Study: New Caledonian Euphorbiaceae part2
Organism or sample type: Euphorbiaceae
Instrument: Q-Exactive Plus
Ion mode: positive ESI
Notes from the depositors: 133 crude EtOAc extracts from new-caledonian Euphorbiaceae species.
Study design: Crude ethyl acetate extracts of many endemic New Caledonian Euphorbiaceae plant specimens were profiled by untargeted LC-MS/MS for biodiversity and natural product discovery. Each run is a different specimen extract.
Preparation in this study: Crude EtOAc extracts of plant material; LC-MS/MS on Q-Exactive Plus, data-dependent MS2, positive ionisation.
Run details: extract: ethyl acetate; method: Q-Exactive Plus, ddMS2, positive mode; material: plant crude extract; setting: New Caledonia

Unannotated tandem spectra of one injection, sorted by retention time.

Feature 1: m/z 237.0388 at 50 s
high: 163.039; 191.034; 219.028
mid: 147.044; 175.039; 192.037; 220.032

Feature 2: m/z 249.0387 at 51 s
high: 147.044; 175.039; 181.013; 203.034; 231.028
mid: 55.018; 119.049; 139.039; 165.055; 177.018; 179.034; 182.017; 193.049; 221.044; 249.039
low: 151.039; 204.038; 232.031

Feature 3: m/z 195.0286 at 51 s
high: 133.028; 167.034; 177.018; 195.029
mid: 118.925; 123.044; 139.039; 149.023; 151.039; 178.022

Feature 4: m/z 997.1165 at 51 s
high: 308.968; 320.969
mid: 195.029; 266.958; 284.968; 307.961; 309.971; 338.979; 350.979; 368.989; 387.000; 441.961; 442.968
low: 319.961; 321.971; 326.980; 332.967

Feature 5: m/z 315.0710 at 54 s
high: 167.034; 177.018; 181.013; 191.034; 195.029; 205.049; 207.029; 219.029; 233.044; 249.039
mid: 85.029; 133.028; 163.039; 179.034; 183.029; 215.034; 231.029; 261.038

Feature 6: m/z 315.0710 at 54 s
high: 167.034; 177.018; 181.013; 191.034; 195.029; 205.049; 207.029; 219.029; 233.044; 249.039
mid: 85.029; 133.028; 168.037; 179.034; 183.029; 215.034; 220.032; 231.029

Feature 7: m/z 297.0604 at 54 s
high: 167.034; 183.029; 207.029
mid: 69.034; 85.029; 175.039; 179.034; 191.034; 193.050; 195.029; 205.049; 209.044; 215.034; 219.029; 221.044; 233.044; 249.039; 261.039

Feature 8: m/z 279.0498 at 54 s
high: 85.029; 149.023; 159.044; 177.054; 179.034; 187.039; 191.034; 205.049; 207.029; 215.034; 233.044; 243.028; 261.039
mid: 61.011; 163.039; 203.034; 219.029; 249.039

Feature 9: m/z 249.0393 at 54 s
high: 147.044; 175.039; 181.013; 203.034; 231.029
mid: 55.018; 119.049; 139.039; 165.054; 170.914; 177.018; 179.034; 182.016; 188.925; 193.049; 204.038; 221.044; 249.039

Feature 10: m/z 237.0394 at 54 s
high: 163.039; 191.034; 219.029
mid: 147.044; 175.039; 177.054; 192.037; 220.032
low: 79.022; 135.044; 192.962; 213.922

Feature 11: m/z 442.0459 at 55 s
high: 239.971; 253.951; 262.987; 359.993
mid: 55.935; 108.021; 210.969; 233.985; 238.963; 257.981; 263.990; 280.998; 330.990; 331.996; 350.009; 360.996
low: 261.981; 341.982

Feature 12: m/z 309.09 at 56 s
high: 139.039; 140.042
mid: 141.044; 163.039; 164.042; 196.069
low: 182.053; 195.065

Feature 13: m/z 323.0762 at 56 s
high: 139.039; 151.039; 163.039; 181.049; 269.044
mid: 79.055; 97.029; 107.049; 111.044; 123.044; 127.039; 135.044; 179.034; 201.054; 240.042; 243.065; 259.060; 287.055

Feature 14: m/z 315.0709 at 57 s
high: 167.034; 177.018; 181.013; 191.034; 195.029; 205.049; 207.029; 219.029; 233.045; 249.039
mid: 64.059; 85.029; 133.028; 159.044; 179.034; 183.029; 215.034; 231.029

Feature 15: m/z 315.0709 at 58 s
high: 167.034; 177.018; 181.013; 191.034; 195.029; 205.049; 207.029; 219.029; 233.044; 249.039
mid: 85.029; 133.028; 168.037; 179.034; 183.029; 215.034; 220.032; 231.028

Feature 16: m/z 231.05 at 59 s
high: 85.980
mid: 61.011; 114.091; 148.970; 231.048

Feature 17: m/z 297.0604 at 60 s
high: 167.034; 183.029; 207.028
mid: 85.029; 175.039; 179.034; 191.034; 192.962; 193.049; 193.970; 195.029; 205.050; 215.034; 219.029; 221.045; 233.044; 236.984; 249.039

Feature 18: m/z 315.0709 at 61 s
high: 167.034; 177.018; 181.013; 191.033; 195.029; 205.050; 207.028; 219.029; 233.044; 249.039
mid: 85.029; 133.028; 179.034; 183.028; 209.044; 215.034; 221.044; 231.029

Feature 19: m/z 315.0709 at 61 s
high: 167.034; 177.018; 181.013; 191.034; 195.029; 205.050; 207.029; 219.028; 233.044; 249.039
mid: 85.029; 133.029; 163.039; 168.037; 179.034; 183.029; 215.034; 231.029

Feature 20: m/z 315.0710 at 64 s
high: 167.034; 177.018; 181.013; 191.034; 195.029; 205.050; 207.029; 219.028; 233.044; 249.039
mid: 85.029; 179.034; 183.029; 215.033; 221.044; 231.028; 237.039; 261.040

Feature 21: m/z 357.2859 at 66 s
high: 114.091; 227.175; 244.202; 340.259; 357.286
mid: 96.081; 131.118; 209.165; 226.191; 228.178; 322.248; 339.274
low: 113.107; 115.095; 245.205; 341.262

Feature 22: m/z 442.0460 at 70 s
high: 239.971; 253.951; 262.987; 359.992
mid: 108.021; 210.969; 221.960; 233.985; 257.982; 263.990; 280.999; 330.989; 331.999; 341.981; 360.997

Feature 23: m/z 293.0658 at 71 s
high: 85.029; 159.044; 187.039; 193.050; 195.029; 205.049; 215.034; 219.065; 221.045; 247.060; 263.055; 275.055
mid: 191.070; 204.042; 216.041; 217.050; 233.045; 293.065

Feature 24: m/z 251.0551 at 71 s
high: 177.055; 205.050; 219.029; 233.044
mid: 119.049; 145.028; 147.044; 173.023; 175.039; 190.026; 191.034; 206.053; 234.047
low: 149.060; 162.031; 192.040

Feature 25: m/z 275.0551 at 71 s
high: 159.044; 187.039; 204.042; 205.049; 215.034; 219.065; 233.044; 247.060; 260.031; 275.055
mid: 131.049; 176.047; 179.034; 191.070; 216.041; 229.050; 232.036; 257.044

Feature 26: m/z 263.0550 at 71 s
high: 175.039; 195.029; 245.044
mid: 55.019; 147.044; 161.060; 180.005; 189.054; 192.042; 193.050; 202.026; 207.065; 217.050; 220.037; 227.034; 230.021; 235.060; 263.055

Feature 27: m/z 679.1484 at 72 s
high: 351.069
mid: 139.039; 309.044
low: 291.034; 352.070

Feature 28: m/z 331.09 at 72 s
high: 177.018; 178.022; 181.050; 182.053; 192.037; 194.053; 196.032; 198.048; 205.049; 206.053; 210.048; 220.069; 222.048; 233.044; 234.048; 246.048; 248.064; 264.058

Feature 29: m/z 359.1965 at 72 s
high: 111.081; 144.081; 182.096; 246.128; 264.138; 323.175
mid: 124.076; 126.091; 158.096; 208.112; 236.107; 236.144; 247.133; 251.117; 282.148; 296.162; 341.186; 359.196

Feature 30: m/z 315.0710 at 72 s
high: 167.034; 177.018; 181.013; 191.034; 195.029; 205.050; 207.029; 219.029; 233.045; 249.040
mid: 85.029; 179.034; 183.029; 203.033; 215.034; 221.044; 231.029; 237.039

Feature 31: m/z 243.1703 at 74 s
high: 85.065; 114.091
mid: 113.060; 131.118
low: 115.095

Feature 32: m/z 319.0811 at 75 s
high: 139.039; 151.039
mid: 135.044; 153.055; 163.039; 169.050; 181.050; 189.054; 193.050
low: 123.044; 152.042

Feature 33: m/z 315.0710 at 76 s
high: 167.034; 177.018; 181.013; 191.034; 195.028; 205.049; 207.028; 219.029; 233.044; 249.039
mid: 85.029; 133.028; 163.039; 179.033; 183.028; 215.034; 221.044; 231.028

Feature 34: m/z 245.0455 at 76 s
high: 159.008; 167.954; 185.964
mid: 88.953; 107.049; 109.026; 114.091; 134.920; 149.943; 150.951; 157.011; 166.995; 184.933; 184.970; 185.006; 212.896; 230.908
low: 61.011

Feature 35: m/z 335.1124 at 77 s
high: 139.039; 167.070
mid: 177.054
low: 163.039; 168.073

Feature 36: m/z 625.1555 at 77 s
high: 139.039; 151.039
mid: 63.935; 163.039; 169.050; 181.050; 193.049; 289.070; 301.070; 319.081

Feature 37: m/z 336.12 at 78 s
high: 139.039; 167.070
mid: 140.042; 168.074; 177.054

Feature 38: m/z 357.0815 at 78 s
high: 85.029; 103.039; 167.034; 177.018; 183.029; 191.034; 195.029; 205.049; 207.029; 215.034; 219.029; 233.044; 237.039; 243.029; 249.039; 261.039; 279.050
mid: 209.045

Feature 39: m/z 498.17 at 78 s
high: 139.039; 167.070
mid: 163.039; 168.074; 177.054
low: 85.029; 140.042

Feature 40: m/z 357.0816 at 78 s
high: 85.029; 103.039; 167.034; 177.018; 183.029; 191.034; 195.029; 205.049; 207.029; 215.034; 219.029; 233.044; 237.039; 243.029; 249.039; 261.039; 279.050
mid: 220.032

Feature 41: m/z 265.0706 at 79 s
high: 139.039; 221.044; 265.071
mid: 97.029; 127.039; 140.042; 142.950; 177.055; 191.070; 201.054; 203.034; 205.050; 219.065; 229.050; 247.060
low: 163.039

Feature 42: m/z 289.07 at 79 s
high: 123.044; 139.039; 163.039
mid: 151.039; 205.050; 245.045

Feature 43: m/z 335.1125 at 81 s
high: 139.039; 167.070
mid: 151.039; 163.039; 168.075; 177.054

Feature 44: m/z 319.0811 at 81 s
high: 139.039; 151.039
mid: 123.044; 135.044; 152.043; 153.054; 163.039; 169.050; 175.039; 181.049; 189.054; 193.049; 301.070
low: 165.054; 179.033; 213.054; 273.075

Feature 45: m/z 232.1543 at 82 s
high: 114.091
mid: 55.055; 132.102; 214.143
low: 69.070; 96.081; 101.060; 115.095

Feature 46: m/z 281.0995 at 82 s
high: 206.055; 281.099
mid: 65.988; 105.949; 149.023; 173.010; 221.896

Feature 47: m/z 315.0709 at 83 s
high: 167.034; 177.018; 181.012; 191.034; 195.029; 205.050; 207.029; 219.028; 233.044; 249.038
mid: 85.029; 133.028; 179.034; 183.028; 215.034; 221.045; 231.028; 261.039

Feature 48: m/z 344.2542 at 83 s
high: 114.091; 227.175
mid: 89.060; 96.081; 131.118; 228.159; 244.202; 326.243; 327.226
low: 115.095

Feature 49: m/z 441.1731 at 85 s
high: 441.172
mid: 113.021; 185.042; 204.075
low: 64.960; 72.092; 83.011; 84.018; 95.011; 112.013; 126.028; 201.037; 202.045; 203.052; 205.082; 259.078; 279.120; 426.151

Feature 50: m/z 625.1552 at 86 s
high: 139.039; 151.039
mid: 140.042; 163.038; 169.050; 181.049; 289.070; 301.070; 319.081

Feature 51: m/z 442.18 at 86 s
high: 64.014; 442.176
mid: 95.011; 112.013; 113.021; 185.042; 201.037; 202.045; 203.053; 204.075; 205.081; 259.078; 266.073; 279.121
low: 83.011; 96.019; 139.039; 285.091

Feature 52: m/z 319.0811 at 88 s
high: 139.039; 151.039; 163.039
mid: 135.044; 152.042; 153.055; 181.049; 189.055; 193.050
low: 169.049; 195.065; 231.064; 259.059

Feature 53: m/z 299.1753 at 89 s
high: 281.164; 299.175
low: 96.081; 136.112; 144.081; 184.112; 238.123; 239.153; 263.154; 282.168

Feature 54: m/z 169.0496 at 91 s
high: 141.054; 169.049
mid: 61.011; 81.034; 93.034; 109.029; 111.044; 114.091; 126.031; 134.920
low: 65.039; 125.060; 142.058; 150.951; 155.034; 159.007

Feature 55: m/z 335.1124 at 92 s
high: 139.039; 167.070
mid: 163.039; 168.073; 177.054
low: 223.096

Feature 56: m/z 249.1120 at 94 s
high: 131.086; 159.080; 187.075; 189.091; 204.078; 249.112
mid: 129.070; 143.085; 157.065; 161.096; 170.072; 171.080; 188.079; 188.925; 199.075; 216.078; 221.116; 231.101

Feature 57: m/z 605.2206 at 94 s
high: 443.166; 605.219
mid: 185.042; 411.142; 427.136; 428.144; 442.164; 444.171
low: 559.177

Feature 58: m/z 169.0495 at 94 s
high: 141.054; 169.049
mid: 109.029; 126.031; 137.023
low: 81.034; 134.920; 142.058

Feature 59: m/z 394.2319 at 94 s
high: 394.231
mid: 266.184
low: 267.188

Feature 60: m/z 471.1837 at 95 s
high: 234.086; 471.183
mid: 95.011; 113.021; 185.042; 201.037; 203.052; 219.062; 235.092; 259.078; 277.104; 440.165; 441.173
low: 112.013; 309.131
